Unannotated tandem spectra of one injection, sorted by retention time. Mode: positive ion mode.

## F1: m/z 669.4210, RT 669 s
158.965 (38), 191.069 (28), 218.925 (27), 226.949 (102), 669.419 (999)

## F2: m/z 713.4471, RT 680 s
80.949 (57), 226.952 (228), 474.345 (137), 475.345 (53), 559.516 (89), 710.493 (50), 711.172 (59), 711.506 (171), 713.443 (999)

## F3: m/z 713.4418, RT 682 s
158.965 (90), 226.949 (89), 474.340 (95), 559.525 (56), 710.569 (43), 711.512 (112), 713.446 (999)

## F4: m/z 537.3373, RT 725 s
82.947 (26), 90.977 (43), 157.102 (27), 158.962 (19), 184.889 (35), 200.950 (23), 206.894 (16), 208.891 (25), 281.295 (23), 282.281 (118), 283.280 (16), 284.814 (16), 299.306 (22), 318.793 (33), 363.792 (23), 444.379 (23), 537.340 (999)

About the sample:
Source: Homo sapiens
Acquired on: maXis
Preparation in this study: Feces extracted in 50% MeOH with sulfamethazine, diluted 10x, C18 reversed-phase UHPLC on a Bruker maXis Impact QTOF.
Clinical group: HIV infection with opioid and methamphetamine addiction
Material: feces
Extract: 50% methanol
Method: C18 RP-UHPLC, Bruker maXis Impact
Treatment: with buffer
Title: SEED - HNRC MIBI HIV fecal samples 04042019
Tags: CMI, SEED, HIV, fecal, Human
